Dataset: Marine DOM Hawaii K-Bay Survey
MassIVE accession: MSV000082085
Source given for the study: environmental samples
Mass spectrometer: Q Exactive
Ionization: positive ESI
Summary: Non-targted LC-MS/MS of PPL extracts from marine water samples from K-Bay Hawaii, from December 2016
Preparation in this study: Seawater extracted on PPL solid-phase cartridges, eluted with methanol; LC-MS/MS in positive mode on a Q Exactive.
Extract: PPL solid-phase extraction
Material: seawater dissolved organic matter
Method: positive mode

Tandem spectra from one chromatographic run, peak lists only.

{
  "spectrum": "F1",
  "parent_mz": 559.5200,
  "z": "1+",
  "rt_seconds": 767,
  "mz": [90.977, 91.927, 133.053, 135.002, 148.194, 149.884, 158.964, 180.161, 215.166, 218.920, 226.953, 235.199, 294.027, 477.771, 503.720, 519.261, 559.518],
  "i": [27, 45, 13, 16, 12, 11, 18, 12, 13, 14, 17, 14, 13, 13, 14, 524, 1000]
}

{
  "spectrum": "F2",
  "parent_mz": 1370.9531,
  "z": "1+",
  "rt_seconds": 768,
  "mz": [90.977, 91.057, 158.964, 226.951, 327.076, 328.081, 383.140, 384.143, 439.203, 440.207, 441.211, 474.436, 495.266, 496.268, 497.270, 515.263, 551.328, 552.331, 553.336, 607.391, 608.394, 609.397, 663.454, 664.458, 665.461, 708.508, 709.513, 710.512],
  "i": [26, 17, 20, 30, 32, 19, 155, 90, 490, 243, 22, 16, 1000, 593, 66, 14, 470, 382, 25, 479, 390, 70, 639, 720, 142, 24, 85, 25]
}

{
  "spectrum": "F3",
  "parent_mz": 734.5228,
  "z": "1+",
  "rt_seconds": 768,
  "mz": [90.977, 158.964, 171.117, 196.998, 212.863, 226.952, 294.939, 362.927, 457.900, 518.422, 722.234],
  "i": [389, 532, 15, 17, 18, 1000, 36, 134, 17, 37, 18]
}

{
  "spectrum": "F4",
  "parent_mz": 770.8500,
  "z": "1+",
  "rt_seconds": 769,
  "mz": [90.977, 109.076, 110.071, 158.964, 226.952, 227.955, 294.939, 362.927, 363.931, 430.914, 685.435, 686.442],
  "i": [384, 64, 45, 543, 1000, 51, 46, 253, 21, 125, 25, 21]
}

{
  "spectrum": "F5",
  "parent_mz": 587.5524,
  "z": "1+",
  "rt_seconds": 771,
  "mz": [80.948, 84.039, 87.044, 90.977, 158.964, 162.998, 216.923, 226.951, 259.243, 298.971, 372.910, 385.175, 386.399, 519.261, 520.265, 529.479, 548.720, 587.549],
  "i": [24, 7, 15, 44, 26, 39, 57, 38, 7, 11, 9, 8, 7, 275, 121, 7, 7, 1000]
}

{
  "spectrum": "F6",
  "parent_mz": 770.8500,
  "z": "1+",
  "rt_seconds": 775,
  "mz": [90.977, 158.964, 159.968, 226.952, 227.955, 294.938, 362.926, 363.931, 430.913],
  "i": [349, 478, 13, 1000, 45, 46, 218, 16, 104]
}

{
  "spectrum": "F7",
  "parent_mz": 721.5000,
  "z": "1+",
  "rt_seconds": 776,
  "mz": [87.044, 90.977, 107.967, 117.091, 158.964, 163.815, 190.959, 226.952, 243.941, 247.248, 397.278, 505.403, 519.262, 593.545, 620.906, 677.042, 705.501],
  "i": [1000, 280, 71, 65, 244, 55, 51, 370, 65, 66, 94, 87, 97, 67, 62, 67, 81]
}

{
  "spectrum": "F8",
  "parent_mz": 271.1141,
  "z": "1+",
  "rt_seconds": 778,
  "mz": [75.022, 77.953, 77.958, 90.977, 94.962, 124.087, 135.003, 136.007, 148.087, 149.071, 162.998, 184.890, 189.113, 213.114, 225.110, 230.141, 231.105, 231.124, 254.141, 254.248, 271.115],
  "i": [14, 17, 16, 41, 17, 81, 570, 28, 33, 32, 112, 21, 22, 30, 34, 364, 21, 163, 20, 96, 1000]
}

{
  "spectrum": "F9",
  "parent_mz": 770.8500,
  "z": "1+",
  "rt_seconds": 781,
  "mz": [90.977, 158.964, 159.967, 226.952, 227.955, 294.938, 362.926, 363.930, 430.914, 431.918],
  "i": [339, 483, 12, 1000, 37, 45, 225, 16, 108, 12]
}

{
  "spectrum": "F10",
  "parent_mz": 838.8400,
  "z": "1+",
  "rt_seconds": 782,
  "mz": [87.044, 90.977, 158.964, 226.952, 227.955, 294.939, 362.926, 430.913, 498.900],
  "i": [19, 293, 446, 1000, 44, 52, 233, 182, 24]
}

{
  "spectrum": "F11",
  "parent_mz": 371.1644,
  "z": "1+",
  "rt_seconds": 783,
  "mz": [80.948, 82.945, 90.977, 107.967, 132.045, 148.946, 158.965, 175.954, 218.920, 283.263, 371.163],
  "i": [58, 642, 466, 681, 26, 29, 84, 40, 134, 57, 1000]
}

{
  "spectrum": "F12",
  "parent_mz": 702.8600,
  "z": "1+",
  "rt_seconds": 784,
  "mz": [90.977, 158.964, 159.967, 226.952, 227.955, 294.938, 362.926, 363.929, 430.914, 673.291],
  "i": [391, 513, 13, 1000, 43, 52, 192, 15, 51, 10]
}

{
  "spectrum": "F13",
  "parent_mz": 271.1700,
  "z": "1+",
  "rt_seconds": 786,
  "mz": [84.960, 102.970, 120.981, 124.087, 148.087, 164.916, 172.087, 174.900, 182.927, 189.113, 192.911, 202.895, 210.921, 213.114, 215.927, 220.884, 220.905, 230.091, 230.140, 230.889, 231.124, 238.916, 248.879, 248.900, 254.140, 254.248, 266.911, 271.166],
  "i": [663, 104, 29, 124, 97, 48, 28, 354, 32, 59, 1000, 36, 496, 56, 43, 61, 438, 33, 306, 49, 55, 313, 50, 659, 55, 33, 434, 268]
}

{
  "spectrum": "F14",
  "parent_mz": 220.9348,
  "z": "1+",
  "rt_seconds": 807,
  "mz": [84.960, 90.977, 91.054, 91.980, 102.970, 111.968, 118.041, 119.049, 129.978, 135.044, 139.963, 152.976, 153.952, 153.980, 156.974, 157.973, 163.039, 174.985, 175.962, 175.985, 178.123, 179.990, 198.001, 198.019, 199.001],
  "i": [23, 1000, 152, 12, 18, 81, 21, 597, 43, 140, 86, 11, 13, 22, 19, 105, 190, 583, 15, 16, 551, 14, 245, 65, 22]
}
